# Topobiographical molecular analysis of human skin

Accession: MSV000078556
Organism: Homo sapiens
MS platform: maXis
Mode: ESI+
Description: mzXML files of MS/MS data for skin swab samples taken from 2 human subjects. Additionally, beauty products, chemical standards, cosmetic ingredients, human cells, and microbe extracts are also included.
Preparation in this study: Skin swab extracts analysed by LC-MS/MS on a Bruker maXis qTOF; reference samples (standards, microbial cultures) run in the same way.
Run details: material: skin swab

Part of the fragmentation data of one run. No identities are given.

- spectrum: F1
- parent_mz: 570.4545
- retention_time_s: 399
m/z          height
=========================
117.0898     7
131.0674     2
133.0846     8
175.0965     2
177.1117     6
221.1362     9
227.2449     4
261.0975     2
265.1618     2
271.2615     5
309.1878     3
315.2896     2
316.2950     3
327.1987     3
371.2259     26
372.2268     5
397.2268     2
404.3634     2
419.6617     2
437.2538     2
440.3607     2
465.3642     2
509.4067     2
553.4297     72
554.4330     18
555.4304     5
568.8898     2
570.4573     100

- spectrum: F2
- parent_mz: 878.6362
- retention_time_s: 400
m/z          height
=========================
113.0569     1
149.1310     1
189.1160     1
221.1331     2
227.1235     1
233.0455     2
247.1379     2
250.1444     1
279.2084     1
309.1894     3
315.2884     2
326.6589     1
407.0786     2
417.1971     2
418.1519     2
428.7768     1
553.0023     1
605.6270     1
677.3670     1
781.5283     2
782.5238     1
795.5397     2
813.8616     1
861.6158     10
862.6237     5
863.6128     2
876.5748     3
878.6393     100

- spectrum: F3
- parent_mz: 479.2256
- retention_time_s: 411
m/z          height
=========================
95.0874      2
105.0626     2
107.0836     2
127.1458     3
133.0597     3
133.0844     14
141.1154     2
165.0234     3
177.1102     13
183.2098     8
186.1367     3
213.1221     3
218.0966     3
239.1500     5
251.1958     3
257.0112     3
265.1667     4
283.1717     100
284.1734     5
294.1467     3
315.2831     6
316.3072     3
337.1700     3
346.0996     3
397.2863     3
465.3777     87
466.3749     7
479.2327     15

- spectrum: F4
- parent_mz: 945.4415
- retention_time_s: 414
m/z          height
=========================
97.0634      6
105.0323     12
111.0426     5
137.0893     5
177.0523     5
177.0913     18
201.1098     7
370.1531     7
377.1925     16
383.2002     6
399.1827     6
423.1951     11
439.2390     5
473.2707     6
483.7300     5
545.2326     9
546.2423     6
567.9461     5
569.2554     19
570.2612     6
623.2997     11
625.3014     10
745.3355     6
799.3762     7
941.4776     7
942.4893     6
943.7618     5
945.4475     100

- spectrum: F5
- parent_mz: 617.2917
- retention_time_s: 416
m/z          height
=========================
101.0575     3
105.0346     4
111.0408     4
123.0425     3
130.0588     3
133.0820     4
134.0905     3
177.0894     5
177.1084     4
201.1154     3
221.1373     4
245.1354     3
277.1393     4
315.2916     5
371.2124     4
377.1942     4
399.1787     3
415.2483     9
416.2577     4
597.4554     12
598.4582     10
600.4839     3
601.3264     9
602.3150     3
614.4117     4
614.4797     39
615.4840     20
617.2910     100

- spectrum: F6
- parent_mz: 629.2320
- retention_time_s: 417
m/z          height
=========================
105.0338     5
133.0987     3
135.1132     2
163.0736     5
164.0766     3
175.1422     2
205.1449     2
221.1125     2
253.1848     2
261.1106     5
295.1857     2
311.2430     2
315.1626     3
348.2556     2
367.2214     2
377.1901     3
397.1793     2
421.2598     2
427.3563     2
473.6905     2
488.2708     2
505.4295     2
609.4003     2
611.4553     2
613.4611     2
625.8386     2
626.7392     2
629.2328     100

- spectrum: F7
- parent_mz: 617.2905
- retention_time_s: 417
m/z          height
=========================
105.0308     7
111.0433     4
133.0837     5
135.1063     3
165.1357     3
177.0893     7
177.1119     3
183.2041     3
201.1107     4
221.1356     4
265.1645     4
271.2620     4
274.1817     3
315.2878     4
337.1021     4
377.1920     5
415.2519     4
416.2564     3
541.3017     3
597.4529     12
598.4620     10
599.4655     3
601.3208     7
602.3276     4
614.4043     3
614.4813     28
615.4842     29
617.2911     100

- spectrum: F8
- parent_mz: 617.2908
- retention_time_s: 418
m/z          height
=========================
105.0312     3
106.0369     3
133.0852     6
149.0291     2
177.0865     4
178.0795     2
201.1090     2
221.1378     4
265.1750     2
271.2647     2
275.0780     2
277.1417     3
301.8517     2
311.9415     2
337.1045     4
377.1939     2
401.2152     3
415.2555     5
416.2553     6
417.2623     2
597.4571     8
598.4575     9
599.4593     4
601.3171     8
602.2967     2
614.4791     19
615.4922     14
617.2921     100

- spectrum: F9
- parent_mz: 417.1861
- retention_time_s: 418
m/z          height
=========================
105.0332     3
111.0434     3
118.0816     2
123.0455     2
141.1131     3
149.0145     2
153.0877     3
155.1437     3
159.0359     3
177.0898     21
178.0937     4
201.1082     4
207.0678     2
253.1565     3
278.0849     2
312.2787     3
314.6617     2
323.1042     2
327.6804     3
343.3386     3
345.1646     3
375.2891     4
383.3313     2
401.2167     26
402.2133     13
414.1815     2
415.1693     2
417.1864     100

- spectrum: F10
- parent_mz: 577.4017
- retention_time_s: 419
m/z          height
=========================
97.0654      6
105.0667     6
122.0683     6
129.0698     8
131.0014     6
137.1290     6
153.1222     6
159.1162     6
173.1274     6
178.0989     7
196.1774     6
221.2231     6
229.1408     6
243.1631     6
261.1124     8
267.1660     9
303.1851     6
330.1142     6
337.1048     12
366.1555     8
397.3419     67
398.3513     22
399.3488     12
415.3571     7
416.3616     13
495.3727     10
575.4129     100
577.4048     28

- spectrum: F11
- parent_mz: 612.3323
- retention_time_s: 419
m/z          height
=========================
101.0587     15
105.0316     30
111.0426     33
111.0807     8
177.0899     100
178.0904     9
199.1123     8
201.1122     11
203.0140     8
236.0144     8
243.0235     7
273.1678     42
274.1765     10
275.1737     9
307.1739     7
309.1877     10
377.1922     17
395.2020     14
401.2134     69
402.2176     20
473.2698     14
474.2665     15
577.2980     24
577.3431     12
578.2910     10
595.3054     17
596.3252     8
597.4442     7

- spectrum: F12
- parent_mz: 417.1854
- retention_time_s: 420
m/z          height
=========================
105.0352     3
109.0264     2
129.0563     3
141.0305     3
159.0274     2
177.0899     8
178.0929     2
178.1308     2
179.0901     2
189.1572     2
201.1089     4
207.2110     2
243.0328     2
243.1444     3
257.8281     2
265.1128     2
269.0899     2
278.1042     3
345.1389     2
347.2697     2
376.1833     2
397.2853     2
401.2121     16
402.2172     8
403.2192     2
415.2808     4
415.3252     2
417.1873     100
